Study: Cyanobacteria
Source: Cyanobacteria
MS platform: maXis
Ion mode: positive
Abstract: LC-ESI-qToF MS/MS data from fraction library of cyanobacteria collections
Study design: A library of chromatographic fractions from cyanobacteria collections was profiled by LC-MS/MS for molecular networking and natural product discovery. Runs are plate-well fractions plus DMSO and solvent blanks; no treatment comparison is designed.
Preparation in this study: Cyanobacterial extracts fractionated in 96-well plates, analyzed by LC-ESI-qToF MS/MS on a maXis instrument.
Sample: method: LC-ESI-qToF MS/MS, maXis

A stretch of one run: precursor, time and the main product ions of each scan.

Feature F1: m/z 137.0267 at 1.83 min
{"peaks": [[77.9813,79],[95.0221,71],[96.9973,72],[97.9932,236],[106.9981,447],[108.0001,77],[108.9972,79],[115.0160,165],[116.0045,999],[116.9671,72],[117.9996,69],[118.0666,68],[121.0367,72],[123.9883,146],[125.0105,105],[125.9929,85],[126.0420,68],[134.9825,171]]}

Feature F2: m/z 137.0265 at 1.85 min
{"peaks": [[97.9920,272],[98.9810,77],[99.0088,82],[106.9971,999],[107.9608,77],[108.0021,104],[108.9930,97],[109.0117,87],[115.9677,89],[116.0039,723],[116.9995,119],[119.9771,72],[121.0432,97],[125.0063,89],[126.0040,75],[131.0052,85],[134.9433,77],[134.9777,114]]}

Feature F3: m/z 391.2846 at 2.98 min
{"peaks": [[125.0625,154],[134.9146,148],[233.1185,175],[237.8765,154],[258.0790,157],[283.0585,157],[293.1341,157],[298.1297,148],[313.8632,148],[317.1754,160],[348.3057,154],[355.1828,268],[371.1822,166],[372.1389,163],[373.1946,382],[375.2180,186],[389.0655,178],[389.1924,999]]}

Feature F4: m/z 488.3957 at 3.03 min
{"peaks": [[158.9921,387],[161.0892,431],[187.2255,396],[240.0574,431],[247.0889,491],[252.1231,405],[258.1268,465],[265.1601,534],[299.0889,405],[334.1060,422],[368.0350,431],[409.1647,396],[409.2211,439],[413.2737,999],[431.2776,396],[471.2982,543],[485.2729,491],[486.2469,439]]}

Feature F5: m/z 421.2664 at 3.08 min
{"peaks": [[165.0499,385],[191.0665,895],[205.0828,644],[206.0921,243],[263.0862,999],[264.0874,374],[279.0835,254],[289.1036,339],[303.1180,347],[317.1356,871],[318.1405,481],[335.1091,591],[375.1394,425],[376.1476,342],[387.1756,561],[389.1879,342],[405.1816,243],[419.1622,382]]}

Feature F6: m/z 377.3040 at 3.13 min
{"peaks": [[111.0422,160],[121.0667,152],[179.0650,152],[181.0900,181],[197.0533,184],[198.1107,155],[204.0892,211],[210.9941,155],[247.0482,181],[267.0918,155],[283.1822,163],[295.1989,160],[300.1430,211],[338.0095,211],[343.1900,169],[344.1748,166],[375.1732,273],[375.2175,999]]}

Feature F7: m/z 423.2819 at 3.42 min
{"peaks": [[151.0335,155],[165.0537,140],[177.0462,165],[205.0785,165],[223.0532,326],[231.0995,147],[277.1018,165],[291.1410,147],[295.0807,149],[333.0995,122],[335.1129,239],[345.2005,221],[347.1817,175],[389.1887,999],[390.1957,322],[391.2062,134],[421.2160,198],[421.2713,130]]}

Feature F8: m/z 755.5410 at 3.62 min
{"peaks": [[63.0425,94],[133.0741,94],[191.0627,242],[192.0627,96],[205.0801,153],[211.0230,105],[247.1080,124],[251.0651,91],[285.1432,122],[303.1190,130],[343.1502,134],[376.1544,98],[389.1924,999],[390.1929,340],[391.2089,185],[411.1711,96],[583.5074,105],[622.8417,100]]}

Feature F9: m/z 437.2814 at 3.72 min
{"peaks": [[156.8889,500],[165.0511,736],[181.0500,481],[189.0682,481],[207.0295,500],[207.0524,463],[253.1001,481],[259.2025,463],[262.0554,518],[265.1960,500],[293.0626,454],[294.1060,454],[304.1294,581],[309.1077,536],[334.2445,454],[357.2067,572],[361.0063,527],[373.1678,999]]}

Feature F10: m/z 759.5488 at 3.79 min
{"peaks": [[82.1150,128],[135.0766,111],[155.0027,107],[166.0626,120],[178.9728,113],[191.0675,383],[191.0938,107],[207.0314,170],[245.1186,130],[291.0878,140],[303.1158,113],[355.1584,109],[373.1722,140],[389.1928,172],[391.2046,999],[392.2089,304],[437.1953,576],[690.9462,109]]}

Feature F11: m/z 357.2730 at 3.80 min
{"peaks": [[131.0797,404],[147.0814,426],[150.0942,419],[165.1507,514],[181.0954,419],[182.1870,419],[195.0332,419],[257.1941,411],[277.0704,404],[279.1960,485],[281.1712,411],[284.1375,404],[304.1834,419],[323.1978,433],[324.1526,433],[337.2380,639],[341.2029,999],[355.1922,933]]}

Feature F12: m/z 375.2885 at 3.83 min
{"peaks": [[151.0314,143],[179.0620,140],[191.0686,318],[191.1029,137],[192.0719,176],[193.0821,227],[206.0900,116],[231.1351,155],[246.1184,242],[247.0947,120],[269.1068,215],[271.1671,125],[287.1241,999],[288.1254,155],[357.2020,220],[358.2074,353],[359.2098,191],[373.1928,171]]}

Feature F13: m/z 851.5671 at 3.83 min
{"peaks": [[191.0406,62],[203.0654,85],[229.0103,74],[316.1197,67],[353.1802,162],[357.2121,70],[388.1941,71],[389.1632,68],[401.1693,65],[417.9871,77],[437.1900,999],[438.1935,326],[439.1966,115],[439.2531,70],[453.1646,113],[454.1668,67],[624.8239,83],[808.0076,68]]}

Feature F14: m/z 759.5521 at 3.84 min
{"peaks": [[191.0666,178],[213.0390,47],[244.1053,54],[245.1124,89],[247.1270,77],[248.1315,61],[262.1091,58],[295.0859,48],[303.1192,82],[354.0709,51],[357.2130,66],[389.1998,112],[391.2074,999],[392.2105,393],[393.2147,84],[395.1822,49],[437.1905,206],[438.1989,117]]}

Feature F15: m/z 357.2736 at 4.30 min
{"peaks": [[124.0519,375],[130.0360,367],[139.1329,797],[140.1414,734],[149.0963,742],[189.0517,406],[205.0641,406],[213.0920,422],[261.0190,375],[288.9163,461],[291.2053,390],[316.0245,523],[325.0670,414],[328.1636,508],[330.1385,429],[333.2700,398],[355.1833,999],[355.2242,726]]}

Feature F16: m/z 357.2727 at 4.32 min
{"peaks": [[121.0997,727],[125.0960,543],[135.0801,575],[140.1394,749],[145.1020,630],[192.1069,803],[201.1617,553],[207.0611,553],[208.0703,543],[243.1701,608],[253.1667,695],[260.1946,999],[261.0771,695],[300.9783,651],[306.2420,662],[316.2265,640],[334.0312,727],[355.1878,706]]}

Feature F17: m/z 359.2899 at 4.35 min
{"peaks": [[140.1433,131],[141.0933,153],[157.1035,211],[187.1124,136],[191.1483,143],[200.1160,148],[216.1944,168],[233.0793,136],[235.1835,161],[236.1458,136],[260.1969,241],[265.1218,136],[269.0374,166],[279.1895,136],[321.1255,136],[332.6895,156],[357.2038,999],[357.2437,158]]}

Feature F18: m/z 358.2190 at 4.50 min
{"peaks": [[100.0926,339],[122.0680,469],[122.0983,308],[128.1393,333],[129.0374,339],[135.0536,296],[170.0330,536],[186.0340,610],[244.0764,691],[245.0386,308],[257.1721,308],[259.0651,314],[276.9915,358],[288.9219,999],[304.8544,364],[314.1564,296],[317.2114,339],[328.1400,339]]}

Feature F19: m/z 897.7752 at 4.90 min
{"peaks": [[211.0620,461],[212.0679,251],[217.0790,236],[229.0740,555],[247.0851,280],[307.1555,345],[308.1568,181],[323.1497,157],[325.1675,819],[331.1807,155],[343.1793,359],[361.1929,164],[383.1784,140],[411.2047,152],[479.2632,306],[611.3788,999],[612.3859,499],[613.3915,159]]}

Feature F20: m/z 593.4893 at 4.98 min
{"peaks": [[92.1244,39],[147.1224,34],[149.0907,91],[195.0928,48],[207.0982,390],[208.0970,41],[211.0630,49],[212.0748,32],[229.0717,47],[291.1959,40],[307.1542,56],[309.2031,999],[310.2058,191],[325.1655,68],[326.1769,37],[343.1761,39],[479.2659,45],[575.3566,33]]}

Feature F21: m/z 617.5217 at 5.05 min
{"peaks": [[136.8562,70],[146.0252,92],[185.0562,72],[206.1273,75],[217.0781,185],[229.0802,555],[230.0852,91],[233.0711,79],[309.2047,307],[310.2067,98],[313.1730,140],[331.1837,999],[331.2239,114],[332.1892,181],[333.1999,508],[334.2007,98],[335.2200,85],[458.1458,80]]}

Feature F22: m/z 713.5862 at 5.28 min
{"peaks": [[107.9624,941],[151.1104,901],[205.0842,920],[226.1976,941],[227.1264,941],[241.0795,980],[265.0730,881],[332.9797,901],[361.1994,881],[368.2302,881],[375.2094,920],[387.2387,901],[448.8190,901],[483.2025,999],[509.7880,881],[585.8124,960],[625.0140,881],[638.3784,881]]}

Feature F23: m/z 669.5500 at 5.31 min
{"peaks": [[108.1465,594],[205.1240,739],[226.9463,565],[248.0911,565],[262.9355,594],[287.1411,999],[288.9176,637],[292.8718,608],[361.9068,680],[362.1756,608],[375.1706,594],[380.2526,623],[401.2255,666],[412.9213,680],[419.2294,739],[553.1891,594],[598.7771,680],[630.3084,623]]}

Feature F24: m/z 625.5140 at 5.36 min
{"peaks": [[140.9563,157],[155.0649,164],[184.1050,160],[220.9283,170],[229.0743,167],[239.0879,211],[283.0022,194],[288.9137,164],[352.0976,197],[362.9380,164],[381.1970,214],[450.8034,177],[454.3511,167],[540.6664,164],[555.5002,217],[564.4665,164],[572.8186,160],[623.3060,999]]}

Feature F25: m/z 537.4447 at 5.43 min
{"peaks": [[105.0686,999],[111.0402,905],[156.0774,733],[167.0720,874],[171.1192,702],[173.0118,765],[183.0316,702],[199.0223,733],[205.0871,656],[220.0268,749],[224.1371,733],[243.1231,656],[298.9586,781],[301.1441,718],[304.8923,656],[448.8443,843],[473.0810,656],[495.2198,640]]}

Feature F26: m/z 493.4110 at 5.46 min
{"peaks": [[151.0077,721],[160.9758,703],[169.0482,777],[185.0836,796],[188.9918,832],[193.0487,870],[201.1646,758],[250.0827,832],[273.1923,796],[288.9281,758],[300.0298,851],[328.1281,703],[365.1589,796],[406.2202,777],[425.1959,777],[429.1115,999],[453.1383,721],[490.8267,740]]}

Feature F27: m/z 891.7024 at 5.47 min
{"peaks": [[119.0456,34],[131.0867,41],[151.0354,229],[152.0380,43],[166.0319,31],[247.0866,56],[265.1038,280],[266.1079,75],[424.2567,43],[457.2565,999],[458.2585,236],[459.2677,120]]}

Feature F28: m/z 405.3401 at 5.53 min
{"peaks": [[147.9906,98],[165.0500,187],[175.0747,129],[199.0720,108],[205.0840,356],[219.0908,124],[259.1331,147],[287.1602,156],[288.1631,113],[299.1298,106],[300.1255,99],[317.1350,999],[318.1379,127],[359.2001,101],[371.2143,227],[372.2780,113],[402.9300,98],[403.1901,159]]}

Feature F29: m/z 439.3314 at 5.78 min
{"peaks": [[151.0354,87],[231.0959,33],[247.0922,999],[248.0958,116],[249.1092,459],[250.1113,34],[296.2103,59],[331.1858,32],[333.1774,37],[351.1822,32],[369.1975,40],[406.3040,31],[421.2376,59]]}

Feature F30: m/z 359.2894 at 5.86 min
{"peaks": [[135.0762,415],[161.1285,142],[189.0863,344],[190.0867,132],[220.9414,88],[229.1176,194],[230.1265,999],[231.1281,223],[247.0891,87],[247.1251,125],[253.1570,118],[259.1267,101],[262.1133,232],[271.1295,407],[339.1859,122],[341.2058,184],[357.1429,189],[357.2018,252]]}

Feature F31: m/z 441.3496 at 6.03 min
{"peaks": [[66.0788,166],[140.0575,192],[164.9209,192],[183.0614,196],[197.0174,166],[247.0960,282],[263.0617,179],[278.2116,202],[288.1642,176],[295.2125,179],[313.1906,183],[322.1642,169],[343.2131,192],[357.1641,415],[365.1476,192],[377.2376,269],[421.2289,229],[439.2438,999]]}

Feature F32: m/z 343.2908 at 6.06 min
{"peaks": [[135.0765,120],[149.9164,150],[151.0330,131],[156.9761,120],[174.1417,126],[189.9641,120],[195.1084,136],[199.1402,120],[213.1531,166],[229.1251,115],[263.1195,117],[267.1863,128],[277.2197,115],[303.1849,117],[303.2249,202],[325.2126,999],[341.2102,679],[341.2643,161]]}

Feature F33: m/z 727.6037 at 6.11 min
{"peaks": [[80.8809,799],[109.0655,833],[142.0714,816],[226.9499,999],[297.2343,616],[343.2221,749],[375.2177,933],[380.1410,699],[386.1593,633],[389.2038,716],[414.8819,916],[415.2524,666],[449.2542,933],[522.9708,733],[540.1761,782],[697.3597,749],[700.3531,699],[725.4853,766]]}

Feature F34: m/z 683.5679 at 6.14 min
{"peaks": [[140.0692,814],[150.0677,851],[151.8992,758],[157.1010,795],[226.9526,980],[231.0996,832],[293.0833,832],[377.1897,777],[401.1702,888],[406.2483,999],[432.1344,795],[435.2260,870],[510.3277,943],[551.2004,795],[621.0505,870],[634.8840,777],[677.5579,832],[680.4255,999]]}

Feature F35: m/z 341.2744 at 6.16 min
{"peaks": [[129.0665,634],[131.0865,809],[140.0808,634],[150.9855,730],[164.1140,634],[185.1348,602],[202.0318,714],[227.0812,602],[231.0448,714],[237.1139,999],[243.7563,714],[263.1969,824],[269.9845,634],[282.0682,634],[283.1588,682],[284.1442,761],[300.9090,698],[303.1431,682]]}

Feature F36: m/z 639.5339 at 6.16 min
{"peaks": [[242.0133,728],[263.1840,762],[268.9946,830],[270.0793,880],[277.9888,762],[302.1447,762],[308.0728,796],[319.2200,745],[345.1743,728],[357.1710,762],[362.1300,711],[363.1737,711],[365.1432,897],[414.8402,694],[546.2321,745],[554.3033,999],[556.4466,982],[591.2430,779]]}

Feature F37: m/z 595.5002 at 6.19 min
{"peaks": [[156.0773,657],[223.0211,506],[226.9493,569],[235.1252,556],[244.8949,632],[263.1227,519],[300.1122,746],[331.1700,506],[332.0869,531],[332.9324,607],[333.9644,556],[407.9342,556],[412.1615,657],[416.7314,506],[436.2308,594],[467.1435,582],[483.2591,999],[509.2666,544]]}

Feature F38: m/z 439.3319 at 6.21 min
{"peaks": [[151.0361,999],[161.0920,262],[190.1332,151],[219.1013,147],[249.1083,151],[257.1057,221],[293.1880,197],[294.1937,662],[295.1929,193],[311.2014,147],[324.2253,138],[337.2368,136],[359.2183,166],[371.2133,157],[421.2351,656],[422.2377,321],[423.2316,179],[425.1598,131]]}

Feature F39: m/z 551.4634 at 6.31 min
{"peaks": [[139.0679,758],[149.0968,999],[151.0104,870],[162.0560,709],[215.0930,838],[235.1137,725],[257.0960,709],[259.0750,758],[271.1474,758],[274.1343,709],[287.1542,854],[315.1522,886],[335.1856,758],[389.2158,758],[490.1091,789],[509.1782,854],[510.2340,758],[530.3971,838]]}

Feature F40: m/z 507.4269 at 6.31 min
{"peaks": [[139.0116,946],[142.0549,731],[172.0685,749],[256.3053,767],[288.1443,749],[316.9318,749],[335.2285,749],[346.0522,856],[364.0310,820],[367.6966,892],[381.1934,838],[422.2431,802],[429.0338,999],[442.2629,802],[465.8123,838],[471.2701,713],[505.2476,713],[505.3102,802]]}

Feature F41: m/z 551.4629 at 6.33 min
{"peaks": [[131.0094,983],[139.0679,624],[158.9474,687],[173.0095,640],[199.0900,640],[200.1022,671],[235.1349,687],[279.1255,655],[327.6924,640],[333.1801,609],[369.1620,609],[392.2052,609],[395.2061,624],[426.2270,640],[465.2538,999],[466.2503,624],[481.2630,734],[515.9722,640]]}

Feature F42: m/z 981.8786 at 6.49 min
{"peaks": [[211.0634,549],[212.0693,201],[229.0732,991],[233.0667,193],[239.0941,195],[247.0816,233],[335.1871,815],[336.1963,199],[353.1978,999],[354.2020,214],[359.2159,346],[371.2089,373],[383.1761,339],[507.2969,594],[508.2999,386],[667.4427,827],[668.4462,235],[673.4576,235]]}

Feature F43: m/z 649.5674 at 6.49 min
{"peaks": [[207.0979,549],[208.1034,42],[211.0607,41],[319.2206,30],[335.1943,40],[337.2339,999],[338.2382,194],[339.2356,33],[353.1972,55]]}

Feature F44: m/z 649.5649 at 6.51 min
{"peaks": [[177.1258,35],[191.1408,33],[207.0989,416],[208.0992,56],[209.1089,31],[331.2213,50],[333.2356,36],[335.1864,88],[337.2330,999],[338.2360,203],[353.2007,90],[354.1949,37],[358.1629,33],[363.1553,34],[371.2075,76],[447.0984,35],[530.1647,33],[632.4388,34]]}

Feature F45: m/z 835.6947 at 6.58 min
{"peaks": [[369.2393,355],[370.2427,79],[429.2627,999],[430.2653,306],[431.2660,51]]}

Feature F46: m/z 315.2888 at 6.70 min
{"peaks": [[135.0520,725],[158.8302,725],[162.0111,709],[173.1150,741],[182.0970,886],[196.1200,854],[198.0225,870],[201.1404,709],[206.9278,822],[209.0948,918],[230.8862,693],[242.8950,709],[247.1408,709],[251.0795,999],[289.1666,741],[307.1605,773],[313.1660,870],[313.2118,950]]}

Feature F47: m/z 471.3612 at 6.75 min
{"peaks": [[165.0508,633],[166.0550,145],[200.9622,49],[243.1335,108],[261.1085,69],[279.1194,999],[280.1204,229],[281.1294,81],[305.1334,55],[334.6720,53],[338.1248,54],[344.6662,64],[384.1372,51],[394.8670,80],[407.0083,47],[429.2633,55],[452.7039,52],[468.8119,61]]}

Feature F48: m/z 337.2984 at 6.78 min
{"peaks": [[123.0792,151],[137.0922,103],[139.1107,103],[151.0939,89],[161.1280,95],[177.1201,145],[207.0979,999],[208.0992,93],[236.1314,166],[244.0901,95],[249.1401,95],[262.0470,116],[269.0711,97],[270.3174,161],[304.6782,95],[319.2235,120],[320.2358,149],[335.2568,261]]}

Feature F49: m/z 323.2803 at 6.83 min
{"peaks": [[97.0641,148],[137.1297,145],[149.0925,999],[150.0953,202],[167.1029,166],[179.0988,160],[180.1111,683],[185.0873,202],[208.1432,199],[221.1110,334],[223.1661,251],[235.1290,287],[249.1440,440],[285.2710,236],[305.2104,541],[305.2529,243],[306.2152,202],[321.2384,468]]}

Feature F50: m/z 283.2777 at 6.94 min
{"peaks": [[107.0902,316],[116.0558,512],[121.1004,316],[137.0924,350],[149.1289,999],[153.0205,410],[155.1028,470],[157.9735,444],[160.1168,367],[198.2297,341],[209.0573,350],[209.9675,324],[223.2069,879],[233.1856,435],[238.1390,384],[251.2025,658],[259.9543,452],[263.0695,410]]}

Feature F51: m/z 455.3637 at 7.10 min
{"peaks": [[155.1031,97],[160.0794,86],[165.0537,92],[195.0683,84],[233.1145,82],[261.1088,619],[262.1151,97],[263.1235,999],[264.1302,284],[317.1568,91],[341.2078,81],[379.1820,309],[380.1901,134],[382.1519,86],[387.9313,107],[413.0017,89],[437.2659,118],[453.2589,540]]}

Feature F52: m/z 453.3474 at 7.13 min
{"peaks": [[140.0699,60],[167.1552,56],[185.1549,62],[251.1550,64],[258.2767,62],[261.1096,999],[262.1095,120],[263.1221,309],[264.1267,76],[300.9558,58],[349.1721,72],[379.1862,405],[380.1908,75],[391.1708,60],[435.2511,105],[436.0921,60],[451.2997,86],[451.3673,61]]}

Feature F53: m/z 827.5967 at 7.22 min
{"peaks": [[148.9561,71],[220.9318,65],[365.1872,171],[379.1723,74],[390.1750,72],[418.2254,68],[424.8896,62],[425.2122,999],[426.2101,327],[426.3060,65],[427.2113,80],[428.8903,60],[501.2795,66],[528.7950,77],[589.3457,63],[632.4864,89],[746.9064,66],[757.1224,62]]}

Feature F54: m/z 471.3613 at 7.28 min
{"peaks": [[117.0675,54],[148.0879,54],[164.0486,93],[165.0513,386],[167.0880,59],[261.1091,69],[263.1233,57],[275.8872,60],[279.1205,999],[280.1236,56],[281.1178,53],[332.9520,52],[369.1526,51],[373.1974,53],[411.2490,88],[437.2566,91],[439.2722,59],[469.2299,85]]}

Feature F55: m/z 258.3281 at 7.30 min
{"peaks": [[54.9816,473],[113.0566,621],[134.0962,500],[142.1666,675],[161.1380,742],[165.1643,554],[196.1168,540],[207.1764,526],[214.1430,702],[216.0957,513],[227.1572,594],[228.1541,621],[233.0497,526],[245.1514,756],[256.1687,594],[256.2577,999],[256.2995,513]]}

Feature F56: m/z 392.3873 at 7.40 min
{"peaks": [[136.0720,168],[150.0862,258],[178.1204,283],[192.1342,237],[193.1349,181],[220.1647,246],[221.1712,999],[222.1781,489],[236.1634,321],[239.1006,184],[250.1766,616],[290.2052,262],[291.2080,209],[374.3042,268],[375.3011,352],[376.3679,174],[390.2672,237],[390.3329,184]]}

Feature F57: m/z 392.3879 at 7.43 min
{"peaks": [[98.8602,97],[137.0840,92],[150.0864,204],[151.0930,148],[164.1011,178],[178.1191,165],[180.1003,110],[220.1660,333],[221.1745,999],[222.1790,186],[234.1434,92],[236.1635,241],[249.2050,135],[250.1770,582],[276.1960,249],[333.2203,94],[374.2994,513],[375.3008,336]]}

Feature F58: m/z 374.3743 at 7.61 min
{"peaks": [[113.0608,256],[121.0301,256],[162.9660,388],[164.9681,284],[173.0229,344],[205.0850,775],[207.9900,278],[220.0335,256],[257.1890,289],[267.1647,475],[273.1765,999],[279.7914,300],[282.1532,317],[285.1715,251],[295.1525,278],[303.1977,289],[372.1612,251],[372.2600,251]]}

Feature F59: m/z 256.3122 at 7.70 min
{"peaks": [[105.0689,693],[113.0650,934],[117.0696,773],[125.9905,661],[134.9984,773],[144.1475,999],[158.1432,645],[158.9300,741],[159.1132,967],[171.1224,693],[183.0726,757],[187.9869,677],[195.9125,790],[199.1156,838],[200.1306,661],[232.0269,661],[234.8912,886],[239.1529,741]]}

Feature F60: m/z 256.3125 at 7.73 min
{"peaks": [[127.8828,538],[149.1285,439],[171.7999,527],[172.9416,527],[174.0741,615],[174.1519,999],[179.0692,461],[184.7999,604],[195.9091,450],[218.9160,637],[220.9938,494],[223.1943,461],[225.0414,450],[225.1191,670],[225.1788,527],[228.1058,516],[245.1543,626],[247.2433,461]]}
